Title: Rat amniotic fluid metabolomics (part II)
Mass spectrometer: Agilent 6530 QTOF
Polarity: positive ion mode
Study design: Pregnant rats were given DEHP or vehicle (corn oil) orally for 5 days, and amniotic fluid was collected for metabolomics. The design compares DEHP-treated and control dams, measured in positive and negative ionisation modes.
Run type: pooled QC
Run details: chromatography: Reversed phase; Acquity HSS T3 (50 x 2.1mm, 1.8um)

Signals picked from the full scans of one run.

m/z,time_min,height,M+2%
382.323,23.91,4.7e3,-
394.759,23.91,3.3e3,-
146.957,23.91,3.3e3,-
946.755,23.92,3.0e3,-
750.568,23.92,2.7e3,-
178.950,23.92,2.4e3,-
128.976,23.92,2.1e3,-
395.240,23.93,2.6e3,-
900.720,23.93,2.5e3,-
318.947,23.93,2.2e3,-
927.741,23.94,7.6e3,-
167.063,23.94,5.8e3,-
336.223,23.94,2.5e3,-
309.204,23.94,2.5e3,-
827.708,23.94,2.8e3,35
854.718,23.94,2.4e3,-
769.630,23.94,2.2e3,-
867.688,23.95,2.7e3,38
305.019,23.95,2.6e3,-
463.759,23.95,1.9e3,-
945.752,23.96,4.4e3,-
272.947,23.96,3.7e3,-
304.945,23.96,2.3e3,-
409.755,23.97,8.7e3,-
780.551,23.97,6.6e3,-
127.983,23.97,5.7e3,-
173.962,23.97,5.5e3,-
470.368,23.97,2.0e3,-
799.678,23.98,6.0e3,21
182.971,23.98,4.4e3,-
447.381,23.98,2.3e3,-
929.746,23.98,2.2e3,-
874.784,23.98,2.0e3,-
395.231,23.98,2.0e3,-
446.761,23.98,1.9e3,-
127.964,23.99,9.0e3,-
748.569,23.99,3.4e3,-
558.484,23.99,2.7e3,-
893.712,23.99,2.0e3,-
802.536,23.99,1.1e4,26
876.555,23.99,3.6e3,-
778.535,24.00,1.1e4,-
397.755,24.00,4.7e3,-
740.523,24.00,2.3e3,-
128.979,24.00,2.0e3,-
409.231,24.00,1.9e3,-
407.767,24.01,2.8e3,-
422.234,24.01,2.6e3,-
793.544,24.02,1.1e4,-
799.536,24.02,5.1e3,-
776.576,24.02,3.2e3,-
751.537,24.02,2.6e3,-
800.524,24.02,2.5e3,-
379.253,24.02,2.4e3,-
723.878,24.02,2.4e3,-
399.764,24.02,2.3e3,-
762.037,24.02,1.9e3,-
401.764,24.03,9.5e3,-
381.250,24.03,7.4e3,-
731.534,24.03,6.8e3,-
805.504,24.03,6.5e3,57
494.683,24.03,5.6e3,-
784.520,24.03,4.9e3,-
785.521,24.03,4.7e3,-
373.261,24.03,4.6e3,-
795.510,24.03,4.3e3,-
788.024,24.03,4.1e3,33
741.531,24.03,4.1e3,-
855.519,24.03,3.2e3,48
781.546,24.03,3.0e3,-
808.517,24.03,2.9e3,-
782.531,24.03,2.8e3,-
797.486,24.03,2.7e3,-
400.252,24.03,2.4e3,-
758.549,24.03,2.2e3,-
814.542,24.03,2.1e3,-
482.032,24.03,2.1e3,-
744.198,24.03,2.0e3,-
783.018,24.03,1.9e3,-
786.038,24.04,3.6e3,-
791.027,24.04,2.2e3,-
825.539,24.04,1.9e3,-
830.567,24.05,8.8e3,-
434.763,24.05,6.6e3,-
724.568,24.06,7.7e3,-
752.527,24.06,5.0e3,-
920.527,24.06,2.2e3,-
910.535,24.06,2.0e3,-
520.188,24.06,1.9e3,-
384.753,24.07,2.1e3,-
390.371,24.08,7.0e3,-
945.751,24.08,3.4e3,-
768.573,24.08,2.7e3,-
403.757,24.08,2.1e3,-
368.389,24.09,3.8e3,-
467.207,24.09,2.5e3,-
731.539,24.09,2.1e3,-
724.031,24.09,2.0e3,-
727.035,24.09,2.3e3,-
422.763,24.10,1.0e4,-
806.570,24.10,9.6e3,-
786.489,24.10,6.1e3,-
788.498,24.10,3.3e3,-
437.726,24.10,3.1e3,-
450.301,24.10,3.1e3,-
791.530,24.10,2.9e3,-
736.568,24.10,2.6e3,-
290.933,24.10,2.1e3,-
896.538,24.10,1.9e3,-
886.520,24.10,1.9e3,-
796.509,24.11,8.8e3,-
381.735,24.11,4.8e3,-
829.707,24.11,2.5e3,-
133.970,24.11,1.9e3,-
382.732,24.12,2.3e3,-
127.957,24.13,8.7e3,-
398.254,24.13,2.8e3,-
766.537,24.13,2.8e3,-
128.980,24.13,2.2e3,-
779.541,24.14,4.0e3,-
185.109,24.14,5.4e3,-
395.225,24.14,2.4e3,55
927.741,24.15,7.9e3,29
138.972,24.15,4.5e3,-
158.998,24.15,2.3e3,-
757.561,24.15,2.0e3,-
751.573,24.16,1.1e4,17
799.678,24.16,1.0e4,20
877.726,24.16,7.6e3,-
438.348,24.16,6.2e3,-
167.064,24.16,5.2e3,-
144.978,24.16,4.8e3,-
769.626,24.16,3.9e3,24
907.772,24.16,3.7e3,45
416.370,24.16,3.3e3,-
229.942,24.16,2.2e3,-
170.990,24.16,2.2e3,-
415.354,24.16,2.2e3,-
453.335,24.16,1.9e3,-
127.981,24.17,6.1e3,-
901.725,24.17,6.0e3,27
827.708,24.17,5.1e3,-
849.693,24.17,4.9e3,-
367.335,24.17,4.6e3,-
485.360,24.17,4.4e3,-
769.633,24.17,3.8e3,25
445.368,24.17,3.7e3,-
360.324,24.17,3.4e3,-
142.032,24.17,2.0e3,-
874.784,24.17,2.0e3,-
797.661,24.18,3.9e3,-
481.402,24.18,3.5e3,-
100.962,24.18,2.9e3,-
272.947,24.18,2.7e3,-
847.690,24.18,2.3e3,-
393.267,24.18,2.0e3,-
161.971,24.19,2.9e3,-
899.712,24.19,2.8e3,-
309.207,24.19,2.4e3,-
158.995,24.19,2.4e3,-
946.754,24.19,2.3e3,-
469.366,24.19,8.8e3,-
429.371,24.19,3.9e3,-
295.196,24.19,2.5e3,-
304.946,24.19,2.5e3,-
867.687,24.19,2.0e3,-
168.015,24.21,2.0e3,-
450.733,24.22,5.1e3,-
825.594,24.22,3.2e3,-
437.736,24.22,3.0e3,-
826.460,24.22,2.0e3,-
812.499,24.23,9.3e3,-
816.518,24.23,5.8e3,24
814.502,24.23,4.5e3,-
752.029,24.23,3.7e3,-
834.488,24.23,3.6e3,-
451.247,24.23,2.4e3,-
394.742,24.24,5.1e3,-
395.238,24.24,3.8e3,-
738.045,24.24,3.3e3,-
789.544,24.24,3.9e3,-
381.260,24.24,3.5e3,-
741.054,24.24,2.9e3,-
795.559,24.24,2.7e3,-
311.149,24.24,2.7e3,-
414.251,24.24,2.5e3,-
127.981,24.25,6.0e3,-
764.528,24.25,3.6e3,-
786.521,24.25,3.4e3,-
836.486,24.25,2.6e3,-
785.536,24.25,2.6e3,-
772.533,24.25,2.0e3,-
402.253,24.26,2.6e3,-
402.766,24.26,2.0e3,-
791.543,24.27,4.1e3,-
788.541,24.27,3.5e3,-
909.531,24.27,2.8e3,-
888.509,24.27,2.4e3,-
896.540,24.28,5.5e3,-
886.511,24.28,5.3e3,-
